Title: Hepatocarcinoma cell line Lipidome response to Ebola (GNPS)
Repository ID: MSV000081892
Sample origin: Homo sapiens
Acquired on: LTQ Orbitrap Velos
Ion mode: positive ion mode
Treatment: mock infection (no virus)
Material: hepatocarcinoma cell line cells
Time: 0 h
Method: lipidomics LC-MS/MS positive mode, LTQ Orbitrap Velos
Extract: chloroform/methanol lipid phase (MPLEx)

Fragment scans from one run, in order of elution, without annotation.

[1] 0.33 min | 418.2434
strong (>30%): 401.2894 402.2645
medium (5-30%): 99.1269 111.0951 112.9929 123.1555 143.0181 155.0911 157.1611 221.2117 227.2678 228.1998 249.1814 263.2399 275.1442 279.2340 291.2365 299.1769 305.2388 319.2842 321.0907 331.1385 341.2666 342.1740 345.2714 347.1932 355.2806 357.3466 359.2579 361.2711 363.1510 373.2537 375.2436 383.3293 384.2408 391.2304

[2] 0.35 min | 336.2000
strong (>30%): 318.2006 319.1991
medium (5-30%): 85.0980 99.0799 101.1257 123.1384 131.0445 204.1800 222.2835 248.2332 276.3199 278.2984 300.3115 301.1619 308.2877
weak (<5%): 159.1009 161.0558 185.1765 218.2671 273.2772 277.1937 285.2825

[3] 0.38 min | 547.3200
strong (>30%): 417.2419 427.2503 512.3491 529.3838 530.3179
medium (5-30%): 211.1018 245.1575 255.1973 257.2242 275.1812 285.1007 303.2190 313.2647 327.1642 331.2522 338.9721 341.2264 343.2665 345.8482 403.2554 415.1848 416.3302 443.3195 449.0846 453.3988 457.3117 459.2859 471.3121 473.4268 486.4941 487.3809 489.3582 501.4513 503.2914 511.4357 528.6367

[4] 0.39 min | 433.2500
strong (>30%): 415.3169 416.2920
medium (5-30%): 123.1301 127.0967 247.2151 313.2861 335.1984 369.4216 370.3957 373.2542 382.2117 387.3866 389.2602 397.0977 398.2315 414.6705
weak (<5%): 99.0791 113.0952 261.1986 263.2422 269.1320 289.1736 303.2152 319.2554 329.2210 345.1960 375.3280

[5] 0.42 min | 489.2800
strong (>30%): 401.3151 471.3118 472.2346 480.8545
medium (5-30%): 123.1315 137.0176 197.1162 211.2646 223.1618 229.1901 233.1087 257.1717 281.1600 283.0186 316.2280 327.1160 329.1498 330.9783 341.2218 359.1631 369.0791 373.0661 391.0828 412.3253 413.3103 415.3332 425.2291 429.3296 431.3141 433.2341 443.2299 445.2665 453.1593 454.2013 470.6773 477.9106

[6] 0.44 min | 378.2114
strong (>30%): 97.0636 99.0876 101.1121 113.0192 115.0976 155.1518 157.1770 248.0978 343.1476 360.0990 361.2408
medium (5-30%): 85.0441 95.0180 107.1266 111.1071 123.1404 125.0900 128.9727 131.1027 137.0399 141.0574 159.1263 169.1141 171.2175 173.1912 197.1731 203.1711 231.1087 246.0535 257.0226 290.3000 311.1830 318.3524 320.2384 333.2627 363.3036

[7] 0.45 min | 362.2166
strong (>30%): 345.1792
medium (5-30%): 99.0696 101.0248 111.1400 113.1061 115.0670 123.0703 139.0894 157.1745 232.1390 271.2671 327.1835 344.1715
weak (<5%): 95.0891 109.1165 181.1617 295.2925 326.3575

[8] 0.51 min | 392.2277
strong (>30%): 113.0717 357.1815 374.2305 375.2059
medium (5-30%): 95.1213 97.1132 99.0722 101.1199 109.0946 111.0568 115.1067 123.1164 125.0814 127.1466 131.0375 138.9661 141.1156 149.0843 150.0347 153.0192 157.0732 159.1299 171.1526 262.2571 280.2319 304.3268 315.2055 329.2142 332.3377 333.9104 341.2924 346.3230 348.1959 356.4345 373.2996
weak (<5%): 223.2277

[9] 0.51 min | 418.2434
strong (>30%): 97.0649 111.0809 123.0816 123.0910 135.9549 142.9474 154.8130 241.2609 305.1376

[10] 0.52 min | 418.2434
strong (>30%): 401.3148 402.2591
medium (5-30%): 113.1029 123.1023 137.0956 207.2234 223.2140 287.1621 291.2230 299.0869 321.0000 331.3005 345.2698 355.3843 357.3699 359.1466 361.2803 373.3090 375.3405 383.4031 384.2425 400.3904
weak (<5%): 127.0821 167.1927 177.1301 191.1736 203.1864 213.1947 231.2142 249.1995 296.2104 342.3118 363.2243

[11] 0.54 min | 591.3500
strong (>30%): 461.3567 533.3980 573.2473 574.3864
medium (5-30%): 179.1651 329.2280 347.2688 351.0967 363.1294 373.2193 385.2307 387.2820 391.1453 399.7034 405.2900 419.3035 421.2936 459.2599 471.2542 475.1798 477.1615 491.4318 493.2033 497.3365 503.3094 515.2903 517.3159 527.3484 528.3557 529.5000 531.4036 545.4685 547.3139 555.6794 556.4379 582.8097

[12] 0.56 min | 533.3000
strong (>30%): 403.1785 515.3251 516.2636 524.7902
medium (5-30%): 123.1631 137.1572 197.1743 211.2338 255.1805 271.2751 327.2818 329.3359 343.3194 345.2226 347.3244 360.3517 361.2995 373.1749 413.3503 433.3960 435.2499 443.3708 445.3958 457.3230 458.2625 459.2847 471.3111 473.2452 475.3646 487.3195 489.1054 497.4421 498.3807 501.5147 503.2885 522.0651

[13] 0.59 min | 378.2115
strong (>30%): 97.1224 99.0639 113.0976 123.0292 141.1792 157.0776 248.2066 360.3016 361.2813
medium (5-30%): 95.0992 98.0880 101.1326 121.1643 125.1141 127.1262 131.0750 135.1708 137.1366 153.1469 159.1877 169.2181 181.1255 193.1637 231.2190 234.1558 253.3158 257.2977 273.2688 287.2256 301.2179 311.1520 318.1978 327.3376 342.2281 343.2557 359.3880

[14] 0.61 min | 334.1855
strong (>30%): 101.0408 167.1588 171.1699 316.2878 317.1496
medium (5-30%): 99.1034 109.0571 111.1174 113.0994 115.0853 123.1393 125.0864 143.0329 147.1784 149.1759 157.1726 169.0375 187.0867 190.1966 193.2041 204.1944 215.2513 234.1093 243.1276 271.2585 292.2824 298.2195 299.1836
weak (<5%): 141.1352 151.1539 155.1701 241.2247 257.1696 261.2855 276.2066 288.1897

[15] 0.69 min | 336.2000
strong (>30%): 318.2985 319.2413
medium (5-30%): 95.1021 97.1227 101.0844 113.1141 123.1410 164.1560 222.2664 248.2496 258.2040 275.9977 278.3504 285.1801 289.9955 300.1224 301.1152
weak (<5%): 137.0820 282.3145 294.0818

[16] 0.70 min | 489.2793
strong (>30%): 471.3729 472.2519 480.9280
medium (5-30%): 123.0882 183.1516 196.9409 209.0881 211.2517 225.1767 227.0831 270.1461 271.1383 283.1581 299.2027 325.1938 341.0294 357.1070 359.1946 368.3925 369.2583 375.1716 385.2656 391.1461 401.1302 413.3157 414.4530 415.2883 427.6718 429.1812 431.0290 443.4603 445.4001 447.4731 453.3298 454.3555 470.4391

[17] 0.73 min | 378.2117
strong (>30%): 97.0474 99.0309 113.0558 115.1273 123.1624 141.1314 157.1618 248.1675 360.2629 361.2688
medium (5-30%): 109.0770 111.0718 131.0884 137.1472 139.1292 142.1362 151.0618 155.0423 159.1723 167.2016 187.1581 216.2570 231.1609 237.2077 267.2308 283.1623 290.2654 293.2097 301.1989 315.0054 318.3048 331.2225 332.2654 342.3978 343.2823 363.2347

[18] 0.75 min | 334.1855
strong (>30%): 97.1048 111.1244 169.0508 171.1790 316.2216 317.2332
medium (5-30%): 99.0885 121.1412 125.1179 149.1744 157.1046 163.2068 167.0438 187.0660 204.1748 243.1492 257.2936 270.1236 271.1236 272.2342 274.1884 276.3242 283.2046 288.3357 289.2071 290.3641 292.3141 299.1269
weak (<5%): 139.1034 141.1331 189.2395 207.1099 258.2111 259.0912

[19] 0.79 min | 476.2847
strong (>30%): 459.3425 460.3047
medium (5-30%): 113.1229 123.1141 291.2601 307.2312 346.2011 347.1869 357.2567 363.1639 389.3608 403.4459 417.2792 419.3686 431.2985 433.3033 441.3537 442.4126 458.5050
weak (<5%): 157.1217 215.1951 233.1622 377.1966 379.1470 413.3000 415.3703

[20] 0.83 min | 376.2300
strong (>30%): 99.0420 157.0572 341.2838 359.1649
medium (5-30%): 97.1279 111.0612 113.1329 141.0847 169.1346 299.1438 358.2643
weak (<5%): 101.0786 313.1418 357.3535

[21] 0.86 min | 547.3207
strong (>30%): 417.2349 529.3771 530.3970
medium (5-30%): 123.0776 197.1448 199.2231 244.9881 269.2123 270.3138 285.1664 293.1925 297.2161 305.1480 311.1844 319.2051 343.2721 357.2432 359.2650 397.4483 403.1568 416.3475 427.2493 443.3951 449.1886 453.3859 459.1460 471.3547 473.3340 485.3838 487.3932 489.3207 501.4515 511.5349 512.4215 513.1613 528.4112

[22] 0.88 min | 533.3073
strong (>30%): 403.2966 515.2568 516.3618 524.9202
medium (5-30%): 123.1173 255.1691 283.1709 343.0303 345.0456 359.2275 360.2768 363.2557 369.2976 385.1461 387.3690 401.3185 413.1179 417.2038 419.3655 429.2750 433.3703 435.1102 443.3502 445.3463 456.3785 457.3891 459.3374 461.4367 473.2614 475.3514 480.5411 487.3787 489.3260 497.4409 498.2975 501.4557

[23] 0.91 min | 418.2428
strong (>30%): 401.2611 402.2651
medium (5-30%): 99.1154 274.9643 291.2278 299.2256 317.3041 319.0858 331.3174 359.3542 361.3016 363.3046 373.3082 377.2949 383.1985 384.3202
weak (<5%): 175.1750 177.0422 249.1797 251.2244 289.0372 344.2657 357.2842 375.3764

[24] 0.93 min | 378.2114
strong (>30%): 97.0340 99.0315 101.1237 111.1496 113.0528 115.0837 123.0779 157.0663 248.1879 360.2747 361.2599
medium (5-30%): 93.1316 97.9305 107.1463 109.1378 125.0465 131.1083 135.1806 137.1496 141.0898 159.1090 169.2037 171.1313 174.0741 191.1227 220.0966 227.0913 231.2343 301.2625 315.1634 320.3243 321.3582 332.3971 334.2586 342.3962 343.2215

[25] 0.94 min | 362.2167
strong (>30%): 345.1282
medium (5-30%): 97.0558 99.1257 101.1312 111.0863 113.0224 115.1491 123.0930 141.1237 157.1038 181.1934 215.1523 232.2084 295.3063 327.2605 344.2811

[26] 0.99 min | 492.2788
strong (>30%): 157.0458 362.1900 432.3474 457.3065 474.3234 475.2420
medium (5-30%): 109.0669 111.0620 115.0479 123.1454 125.0757 131.0001 137.1720 139.1351 141.1022 143.1146 151.0948 153.0727 155.1246 169.2084 179.1434 243.2504 248.0748 319.3040 345.1284 360.2832 404.3225 417.2299 425.3618 429.2068 431.0341 434.3630 439.2491 441.2804 456.4147 473.3604

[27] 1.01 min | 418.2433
strong (>30%): 401.2601 402.1737
medium (5-30%): 97.1100 123.1380 137.0667 149.1978 157.0516 221.1656 233.0503 235.1665 261.2543 263.2377 289.2357 291.3329 299.1108 301.1971 305.1712 317.2974 319.1304 327.3510 331.2799 345.1456 347.2462 355.3275 357.2202 359.2558 361.3082 363.2607 373.3479 375.2963 383.2146 384.2155
weak (<5%): 99.1386 275.1643 315.1730 377.2670

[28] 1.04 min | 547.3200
strong (>30%): 417.2012 512.3018 529.2246 530.2727
medium (5-30%): 123.0759 195.1340 213.0914 259.1224 273.2128 303.1730 309.3086 311.2552 313.1150 329.2354 343.1161 345.2542 357.2509 359.2990 373.2764 374.3391 419.2631 427.3147 443.3741 449.0945 453.3227 459.3871 470.0525 471.4821 485.4009 487.2249 489.1655 501.2592 503.2335 511.2166 536.9276 538.4470

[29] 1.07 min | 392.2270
strong (>30%): 357.2460 374.2508 375.1944
medium (5-30%): 99.0365 101.0935 109.0938 111.1225 113.0119 115.1095 123.0380 125.1321 131.1269 140.9480 149.0795 155.0981 157.0552 167.1923 171.0138 178.0633 243.1522 262.1781 280.2463 317.2346 329.1642 330.3138 332.2434 341.2081 346.2744 347.2923 356.3935 373.2225
weak (<5%): 137.1530 153.0634 211.2008 277.1443 315.2094

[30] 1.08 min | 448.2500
strong (>30%): 318.2751 430.3323 431.2290
medium (5-30%): 99.0786 109.0443 111.1115 113.1164 115.1528 123.0467 125.0369 127.1447 137.1581 139.1014 141.1423 143.1131 153.0951 157.0486 165.1472 169.0882 171.1638 187.1849 204.1543 371.3520 373.1398 381.3225 388.3100 413.2180 429.3480
weak (<5%): 131.0987 290.2251 357.3060 385.3102 403.3338

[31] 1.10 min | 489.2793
strong (>30%): 471.1928 472.2050 480.8901
medium (5-30%): 137.0836 169.1018 181.0622 183.1003 211.1213 227.0649 241.0515 269.2737 283.2168 285.0588 301.2124 314.9898 343.4203 357.1450 359.1988 369.1288 375.2003 383.1581 391.1357 399.1436 401.1989 412.3330 415.3932 425.4161 429.3139 431.2677 443.3407 445.3869 453.3402 454.2598 457.4478 459.0594 473.9600

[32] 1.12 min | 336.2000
strong (>30%): 318.2166 319.1652
medium (5-30%): 97.1081 99.0541 115.0939 121.1490 123.1378 139.1655 164.1375 218.2217 222.2270 248.3038 261.2266 276.2622 278.2959 289.2032 300.3390 301.2986
weak (<5%): 113.1403 141.1049 179.2105 204.1494 206.2525 223.2390 244.1794

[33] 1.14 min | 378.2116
strong (>30%): 95.1166 101.1106 113.1260 115.1471 123.0641 141.1262 157.1034 248.1853 360.1662 361.3009
medium (5-30%): 109.0887 111.1171 125.1307 127.0839 130.9990 137.1451 139.1124 151.1595 153.1571 155.1596 159.1894 169.1804 171.0812 173.0178 185.0774 231.1449 232.2521 262.0257 290.1011 295.1635 304.0584 311.2773 327.3080 343.2461 350.3453 363.2426

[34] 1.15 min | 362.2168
strong (>30%): 345.1597
medium (5-30%): 99.0376 111.1507 113.1422 123.1142 157.1489 311.2848 327.0457 344.2727
weak (<5%): 115.1486 232.2014 285.1211 343.3599

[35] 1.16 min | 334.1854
strong (>30%): 97.0491 299.1355 316.2589 317.1562
medium (5-30%): 99.0671 101.1166 109.1108 111.1388 113.0796 115.0512 125.1132 127.0680 131.1089 141.1517 149.1646 155.1727 157.0875 163.1920 164.2072 167.1981 169.2037 171.1389 187.1987 191.8768 204.1674 215.0844 220.1819 271.2412 274.2165
weak (<5%): 173.2088 177.1259 257.2311 267.2293 292.1296

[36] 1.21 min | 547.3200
strong (>30%): 417.3412 449.2187 487.2816 512.3690 529.2301 530.3779
medium (5-30%): 123.1290 141.1136 283.2204 287.2123 293.2230 303.2588 311.1897 329.1263 343.3018 359.3644 361.2671 401.3466 405.2442 416.4445 427.2632 433.3458 443.3735 447.2955 459.3469 470.3965 471.3728 473.2278 483.2598 485.4491 489.3456 496.4405 501.4234 503.4586 511.3378 536.4306

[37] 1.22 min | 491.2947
strong (>30%): 362.2432 432.3463 457.3049 474.4127 475.2713
medium (5-30%): 109.1214 113.0731 115.0877 123.0955 125.1495 127.1523 131.1250 137.1295 139.1419 141.1543 151.1153 152.9941 155.1252 157.0962 167.2132 171.1183 181.1300 235.1260 248.2400 285.1939 287.1986 327.3163 345.2143 361.4177 418.3700 425.2661 429.4134 434.2870 456.3303 473.4222 477.2602

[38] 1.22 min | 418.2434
strong (>30%): 97.0646 99.0440 103.9404 111.0799 123.0805 160.8085 230.0868 288.9687 339.9586 354.9434

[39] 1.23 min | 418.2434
strong (>30%): 401.3136 402.2725
medium (5-30%): 99.0844 123.0743 127.0792 131.1145 157.1118 169.1427 213.0726 289.2339 291.2255 293.2776 299.1931 319.2583 321.1547 331.3279 343.2738 345.2869 359.3209 361.3406 363.2541 373.2596 375.3145 383.3629 384.2800 400.2518
weak (<5%): 137.0825 139.1346 197.1126 219.2062 271.1745 275.2110 301.1671 303.1682 341.3486 342.2560

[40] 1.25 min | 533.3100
strong (>30%): 403.3014 515.3219 516.3610 524.9623
medium (5-30%): 123.0848 255.1363 271.2143 289.2061 309.2432 326.9848 329.2902 343.2162 345.2067 360.2680 363.3524 375.1559 377.3004 413.3058 417.2542 421.4552 433.4234 435.2121 445.0358 456.2862 457.3076 459.3051 471.3851 473.2887 475.1818 487.4577 489.3602 497.5481 498.3797 521.8290 524.2225 527.3805
